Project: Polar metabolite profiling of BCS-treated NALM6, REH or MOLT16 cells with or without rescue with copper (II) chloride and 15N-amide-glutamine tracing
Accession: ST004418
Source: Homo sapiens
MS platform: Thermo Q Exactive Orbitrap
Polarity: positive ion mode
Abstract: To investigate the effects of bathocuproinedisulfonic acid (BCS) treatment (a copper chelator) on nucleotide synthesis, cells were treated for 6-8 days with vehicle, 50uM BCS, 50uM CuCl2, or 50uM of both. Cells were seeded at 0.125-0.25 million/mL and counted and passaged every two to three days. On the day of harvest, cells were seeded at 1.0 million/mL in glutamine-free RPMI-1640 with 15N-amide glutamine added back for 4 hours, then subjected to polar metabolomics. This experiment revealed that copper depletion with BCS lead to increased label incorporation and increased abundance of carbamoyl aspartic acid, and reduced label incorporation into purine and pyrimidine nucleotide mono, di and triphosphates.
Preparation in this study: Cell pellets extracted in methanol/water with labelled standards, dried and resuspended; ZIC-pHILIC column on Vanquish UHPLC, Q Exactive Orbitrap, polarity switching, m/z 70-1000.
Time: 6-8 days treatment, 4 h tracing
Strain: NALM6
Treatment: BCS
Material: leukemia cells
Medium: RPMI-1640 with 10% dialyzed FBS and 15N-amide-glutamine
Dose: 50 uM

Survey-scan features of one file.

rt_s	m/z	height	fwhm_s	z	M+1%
1066	375.936	2.1e5	207	1	17
1066	378.899	1.3e5	163	-	-
1066	233.967	9.2e4	169	-	-
1069	351.936	2.5e5	169	-	-
1069	346.980	7.4e4	187	-	-
1070	256.983	1.0e5	192	-	-
1073	334.960	6.3e4	207	-	-
1077	257.967	6.3e4	173	-	-
1081	141.051	6.3e4	238	-	-
1086	393.946	6.5e4	127	-	-
1091	221.017	1.0e5	259	-	-
1094	440.942	1.2e5	34	-	-
1095	135.077	7.6e4	34	-	-
1097	197.017	1.7e5	195	-	-
1097	462.925	5.9e4	29	-	-
1098	198.001	1.1e5	195	-	-
1098	273.959	1.1e5	122	-	-
1098	244.932	1.1e5	233	-	-
1098	344.891	6.8e4	76	-	-
1101	452.880	1.6e5	164	-	-
1101	218.936	6.5e4	226	-	-
1103	375.902	6.4e4	77	-	-
1104	119.040	9.8e4	138	-	-
1106	418.892	7.7e4	110	-	-
1109	374.902	3.9e5	136	-	-
1109	161.050	1.2e5	181	-	-
1109	140.959	7.8e4	224	-	-
1111	143.040	3.5e5	246	-	-
1111	297.959	1.8e5	161	-	-
1111	219.983	5.9e4	130	-	-
1112	274.943	7.4e4	82	-	-
1112	75.055	5.8e4	204	-	-
1114	438.840	1.2e5	87	-	-
1114	162.929	6.8e4	122	-	-
1115	296.925	2.5e5	39	-	-
1115	422.865	9.7e4	53	-	-
1115	266.914	9.1e4	50	-	-
1115	360.863	6.7e4	36	-	-
1117	186.944	3.1e5	42	1	13
1117	202.922	1.4e5	46	-	-
1117	164.930	1.3e5	59	-	-
1117	400.855	7.1e4	14	-	-
1118	250.891	1.6e5	26	-	-
1118	218.949	1.2e5	19	-	-
1118	362.896	1.2e5	12	-	-
1118	202.934	1.0e5	23	-	-
1118	300.896	7.5e4	12	-	-
1118	322.878	6.3e4	8	-	-
1120	398.870	1.2e5	9	-	-
1120	396.846	7.3e4	9	-	-
1120	266.896	7.2e4	14	-	-
1120	374.855	6.4e4	12	-	-
1121	464.843	1.6e5	9	-	-
1121	570.808	1.1e5	9	-	-
1121	356.854	9.4e4	9	-	-
1121	676.766	7.5e4	8	-	-
1123	132.089	6.5e4	267	-	-
1126	136.084	6.7e4	273	-	-
1132	168.938	2.3e5	6	-	-
1132	290.883	1.9e5	9	-	-
1133	331.208	1.9e5	7	-	-
1133	237.163	1.6e5	206	-	-
1133	378.878	1.5e5	13	-	-
1133	261.130	1.4e5	10	-	-
1135	170.097	2.3e5	621	-	-
1135	234.896	1.1e5	7	-	-
1136	292.875	4.6e5	32	-	-
1136	633.345	3.5e5	10	-	-
1136	70.753	1.9e5	26	-	-
1138	84.963	7.0e5	23	-	-
1138	865.780	3.6e5	7	-	-
1138	159.169	2.5e5	44	-	-
1138	464.856	2.1e5	7	-	-
1138	484.895	2.1e5	13	-	-
1138	91.420	1.6e5	12	-	-
1138	79.646	1.3e5	26	-	-
1139	320.903	5.7e5	27	-	-
1139	398.883	5.6e5	27	-	-
1139	128.965	5.5e5	19	-	-
1139	644.337	4.9e5	25	-	-
1139	531.832	4.8e5	30	-	-
1139	783.772	4.5e5	23	-	-
1139	316.919	4.4e5	14	-	-
1139	677.306	4.1e5	19	-	-
1139	510.850	3.8e5	25	-	-
1139	719.299	3.6e5	23	-	-
1139	613.836	3.6e5	16	-	-
1139	759.315	3.0e5	19	-	-
1139	772.278	2.8e5	10	-	-
1139	292.907	2.7e5	16	-	-
1139	128.967	2.6e5	14	-	-
1139	226.936	2.4e5	32	-	-
1139	75.200	2.3e5	20	-	-
1139	115.123	2.2e5	33	-	-
1139	128.933	2.0e5	14	-	-
1141	678.764	6.2e5	25	-	-
1141	740.781	5.6e5	17	-	-
1141	128.943	4.7e5	33	-	-
1141	824.760	4.7e5	7	-	-
1141	70.754	3.6e5	22	-	-
1141	750.296	3.3e5	27	-	-
1141	805.755	3.3e5	25	-	-
1141	70.315	2.7e5	17	-	-
1141	356.912	2.6e5	29	-	-
1141	611.864	2.5e5	20	-	-
1141	234.076	2.2e5	23	-	-
1141	82.089	1.9e5	14	-	-
1142	594.803	7.0e5	23	-	-
1142	128.914	5.6e5	10	-	-
1142	234.933	5.6e5	32	-	-
1142	340.897	4.8e5	26	-	-
1142	960.251	4.4e5	16	-	-
1142	655.328	4.3e5	26	-	-
1142	711.752	4.3e5	23	-	-
1142	625.801	4.2e5	9	-	-
1142	927.284	3.9e5	23	-	-
1142	929.758	3.7e5	29	-	-
1142	447.346	3.7e5	16	-	-
1142	717.327	3.2e5	17	-	-
1142	500.330	3.1e5	19	-	-
1142	315.935	2.3e5	16	-	-
1142	163.112	2.1e5	374	-	-
1142	418.960	1.9e5	17	-	-
1142	112.112	1.7e5	22	-	-
1143	946.787	8.2e5	22	-	-
1143	886.759	7.8e5	22	-	-
1143	466.855	7.5e5	17	-	-
1143	128.970	7.3e5	20	-	-
1143	559.853	7.0e5	20	-	-
1143	705.833	5.7e5	7	-	-
1143	549.870	5.6e5	23	1	53
1143	812.300	5.2e5	19	2	50
1143	168.938	4.5e5	32	-	-
1143	708.308	4.5e5	19	-	-
1143	697.316	4.4e5	13	-	-
1143	834.283	4.3e5	23	-	-
1143	594.832	4.0e5	20	-	-
1143	593.329	3.5e5	27	-	-
1143	700.791	3.5e5	25	-	-
1143	949.261	3.4e5	26	-	-
1143	801.308	3.2e5	19	-	-
1143	77.643	2.8e5	12	-	-
1143	105.042	2.7e5	19	-	-
1143	761.287	2.6e5	14	-	-
1143	994.699	2.4e5	13	-	-
1143	100.752	2.0e5	13	-	-
1145	645.807	8.1e5	23	-	-
1145	771.777	7.3e5	16	-	-
1145	910.718	7.1e5	20	-	-
1145	393.862	6.8e5	13	-	-
1145	862.804	6.6e5	25	-	-
1145	426.867	6.5e5	17	-	-
1145	865.280	5.5e5	19	-	-
1145	718.829	5.2e5	13	-	-
1145	442.899	5.2e5	23	-	-
1145	527.887	5.0e5	29	1	52
1145	739.310	5.0e5	20	-	-
1145	170.950	4.9e5	36	-	-
1145	666.319	4.9e5	17	-	-
1145	709.778	4.7e5	23	-	-
1145	823.290	4.5e5	14	2	139
1145	843.295	4.1e5	13	-	-
1145	854.788	4.1e5	7	-	-
1145	908.743	4.0e5	19	-	-
1145	413.264	3.8e5	35	-	-
1145	621.852	3.8e5	10	-	-
1145	582.338	3.6e5	23	-	-
1145	896.280	3.6e5	25	-	-
1145	765.735	3.5e5	9	-	-
1145	317.914	3.5e5	27	-	-
1145	613.335	3.5e5	25	-	-
1145	793.760	3.3e5	35	-	-
1145	311.218	3.1e5	23	-	-
1145	209.973	2.8e5	32	-	-
1145	193.131	2.7e5	32	-	-
1145	731.756	2.6e5	13	-	-
1145	82.089	2.6e5	10	-	-
1145	604.321	2.4e5	10	-	-
1145	626.287	2.3e5	19	-	-
1145	89.107	2.1e5	31	-	-
1145	382.903	2.0e5	12	-	-
1145	157.084	1.9e5	19	-	-
1145	294.872	1.8e5	16	-	-
1146	959.752	8.6e5	26	-	-
1146	572.804	8.4e5	17	-	-
1146	528.856	8.0e5	23	-	-
1146	583.809	7.8e5	22	-	-
1146	615.810	6.6e5	20	1	47
1146	855.759	6.4e5	19	-	-
1146	870.695	5.9e5	20	-	-
1146	728.318	5.1e5	16	-	-
1146	877.743	4.7e5	16	-	-
1146	781.298	4.5e5	22	-	-
1146	72.758	4.0e5	20	-	-
1146	887.262	3.9e5	10	-	-
1146	888.735	3.7e5	25	1	79
1146	991.254	3.6e5	16	2	153
1146	675.333	3.6e5	20	-	-
1146	751.768	3.5e5	23	-	-
1146	981.734	3.4e5	17	-	-
1146	466.886	3.4e5	25	-	-
1146	73.196	3.2e5	23	-	-
1146	876.271	3.1e5	17	-	-
1146	602.348	2.7e5	29	-	-
1146	422.883	2.7e5	14	-	-
1146	226.904	2.4e5	33	-	-
1146	91.420	2.3e5	12	-	-
1146	315.904	2.2e5	35	-	-
1146	86.974	1.9e5	22	-	-
1146	85.219	1.8e5	30	-	-
1148	274.922	8.0e5	27	-	-
1148	848.713	6.3e5	22	-	-
1148	699.791	5.3e5	23	-	-
1148	686.325	4.6e5	13	2	60
1148	938.276	4.2e5	20	2	63
1148	700.763	3.4e5	23	-	-
1148	381.902	3.4e5	25	-	-
1148	976.661	3.3e5	23	-	-
1148	70.315	3.3e5	16	-	-
1148	792.289	3.2e5	14	-	-
1148	540.350	3.2e5	10	-	-
1148	615.307	2.6e5	12	-	-
1148	624.326	2.6e5	23	-	-
1148	208.933	2.5e5	20	-	-
1148	98.310	2.3e5	26	-	-
1148	509.348	2.2e5	26	-	-
1149	497.855	8.4e5	23	-	-
1149	717.828	8.1e5	22	-	-
1149	926.782	8.0e5	12	-	-
1149	593.831	8.0e5	23	-	-
1149	633.847	7.6e5	25	1	50
1149	487.867	7.5e5	22	-	-
1149	590.855	7.2e5	17	-	-
1149	813.770	6.8e5	14	-	-
1149	770.307	6.3e5	7	2	54
1149	274.889	4.5e5	20	-	-
1149	969.772	4.4e5	19	-	-
1149	488.868	4.4e5	26	-	-
1149	896.782	3.9e5	16	-	-
1149	747.827	3.8e5	13	-	-
1149	398.839	3.7e5	23	-	-
1149	75.200	3.7e5	17	-	-
1149	773.749	3.3e5	22	-	-
1149	79.647	3.1e5	25	-	-
1149	571.347	3.0e5	10	-	-
1149	77.643	2.9e5	10	-	-
1149	606.294	2.6e5	9	-	-
1149	141.139	2.2e5	35	-	-
1149	77.642	2.1e5	28	-	-
1149	213.160	1.7e5	13	-	-
1151	169.949	8.5e5	32	-	-
1151	477.844	6.3e5	20	-	-
1151	404.885	5.8e5	26	-	-
1151	970.740	5.7e5	23	-	-
1151	939.746	5.3e5	20	-	-
1151	82.026	4.9e5	27	-	-
1151	697.817	4.5e5	10	-	-
1151	572.849	4.4e5	22	-	-
1151	907.273	4.4e5	26	-	-
1151	169.980	3.9e5	29	-	-
1151	721.774	3.8e5	26	-	-
1151	728.819	3.7e5	16	-	-
1151	332.867	3.5e5	33	-	-
1151	919.735	3.2e5	22	-	-
1151	532.833	3.1e5	26	-	-
1151	781.798	2.7e5	26	-	-
1151	675.835	2.6e5	12	-	-
1151	80.085	2.3e5	26	-	-
1151	553.312	2.3e5	14	-	-
1151	357.907	2.1e5	25	-	-
1151	73.195	2.0e5	20	-	-
1151	248.930	1.9e5	25	-	-
1152	854.288	5.0e5	25	-	-
1152	104.008	4.2e5	30	-	-
1152	980.264	3.3e5	16	-	-
1152	214.090	2.3e5	13	-	-
1152	908.780	1.8e5	10	-	-
1152	423.879	1.6e5	13	-	-
1154	465.885	6.5e5	29	-	-
1154	128.963	6.2e5	32	-	-
1154	663.845	4.0e5	23	-	-
1154	835.753	3.3e5	25	-	-
1154	972.715	3.1e5	27	-	-
1154	865.779	2.8e5	12	-	-
1154	378.877	1.6e5	13	-	-
1155	128.992	4.7e5	32	-	-
1155	266.171	2.8e5	53	-	-
1155	644.837	1.9e5	14	-	-
1156	84.963	4.9e5	7	-	-
1156	106.972	3.3e5	27	-	-
1156	91.421	1.4e5	13	-	-
1158	286.927	2.8e5	50	-	-
1158	72.081	2.0e5	68	-	-
1159	158.097	3.6e5	905	-	-
1159	292.907	2.4e5	20	-	-
1161	466.855	2.6e5	9	-	-
1161	163.112	2.4e5	42	-	-
1161	433.330	1.2e5	40	-	-
1161	199.144	1.2e5	40	-	-
1161	102.091	9.4e4	43	-	-
1162	358.879	1.7e5	7	-	-
1162	261.130	1.3e5	19	-	-
1164	135.081	6.6e5	316	-	-
1164	119.086	5.9e5	315	-	-
1164	273.166	1.4e5	18	-	-
1164	163.133	1.4e5	40	-	-
1164	420.317	1.3e5	37	-	-
1164	212.164	1.2e5	40	-	-
1165	162.953	1.2e5	15	-	-
1165	290.239	1.2e5	36	-	-
1167	140.972	4.9e5	28	-	-
1167	158.154	2.6e5	49	-	-
1167	150.027	1.6e5	39	-	-
1167	189.196	1.1e5	9	-	-
1167	165.087	1.0e5	21	-	-
1167	72.044	7.4e4	34	-	-
1167	118.065	6.6e4	36	-	-
1168	88.076	7.8e5	34	-	-
1168	180.964	4.5e5	29	-	-
1168	111.055	9.3e4	36	-	-
1168	91.054	8.5e4	21	-	-
1168	398.871	6.7e4	16	-	-
1168	113.071	6.6e4	36	-	-
1168	218.949	6.3e4	19	-	-
1170	939.746	1.8e5	7	-	-
1170	125.071	1.1e5	34	-	-
1170	464.843	1.0e5	15	-	-
1170	206.943	8.6e4	16	-	-
1170	242.175	7.6e4	34	-	-
1170	162.929	6.1e4	15	-	-
1171	228.195	1.9e5	48	-	-
1171	329.004	1.6e5	36	-	-
1171	296.130	1.2e5	36	-	-
1171	128.107	8.3e4	32	-	-
1171	136.084	7.1e4	34	-	-
1171	135.102	5.8e4	33	-	-
1173	172.153	2.5e5	48	-	-
1173	139.123	2.1e5	45	-	-
1173	78.956	2.0e5	6	-	-
1173	777.791	9.3e4	7	-	-
1173	75.055	6.4e4	33	-	-
1174	74.096	7.5e5	29	-	-
1174	967.737	1.1e5	7	-	-
1174	830.776	1.1e5	7	-	-
1174	746.795	8.1e4	7	-	-
1176	159.113	2.3e5	53	-	-
1176	89.107	1.5e5	29	-	-
1176	956.747	8.4e4	6	-	-
1176	872.765	8.1e4	7	-	-
1176	861.773	7.8e4	9	-	-
1176	684.792	6.9e4	7	-	-
1176	163.075	6.3e4	32	-	-
1176	194.118	5.8e4	27	-	-
1177	172.133	1.6e5	33	-	-
1177	167.082	1.4e5	36	-	-
1177	117.102	1.2e5	36	-	-
1177	88.022	1.1e5	34	-	-
1177	662.814	1.1e5	9	-	-
1177	735.803	8.7e4	6	-	-
1177	704.801	7.4e4	15	-	-
1177	228.232	7.1e4	33	-	-
1177	163.039	7.0e4	32	-	-
1177	693.810	6.8e4	6	-	-
1177	161.096	6.5e4	33	-	-
1177	788.782	6.5e4	6	-	-
1178	568.782	3.9e5	11	-	-
1178	418.855	3.2e5	12	-	-
1178	670.801	1.9e5	11	-	-
1178	608.802	1.7e5	11	-	-
1178	674.742	1.7e5	12	-	-
1178	608.776	1.6e5	12	-	-
1178	502.839	1.6e5	12	-	-
1178	648.818	1.5e5	12	-	-
1178	714.762	1.2e5	12	-	-
1178	776.761	1.1e5	7	-	-
1178	754.778	1.1e5	8	-	-
1178	798.744	1.1e5	8	-	-
1178	922.747	1.0e5	8	-	-
1178	838.758	9.9e4	9	-	-
1178	736.746	9.7e4	13	-	-
1178	816.783	9.6e4	9	-	-
1178	780.708	7.7e4	8	-	-
1178	714.735	6.7e4	6	-	-
1178	842.706	6.1e4	6	-	-
1178	141.066	6.1e4	32	-	-
1180	462.819	7.2e5	11	-	-
1180	502.812	4.1e5	11	-	-
1180	334.873	4.1e5	14	-	-
1180	440.837	2.3e5	13	-	-
1180	630.781	2.0e5	11	-	-
1180	692.779	2.0e5	9	-	-
1180	524.821	1.9e5	9	-	-
1180	586.819	1.8e5	11	-	-
1180	480.856	1.7e5	15	-	-
1180	732.800	1.5e5	9	-	-
1180	546.804	1.4e5	11	-	-
1180	542.858	1.4e5	11	-	-
1180	652.765	1.3e5	12	-	-
1180	564.837	1.1e5	12	-	-
1180	820.728	9.8e4	8	-	-
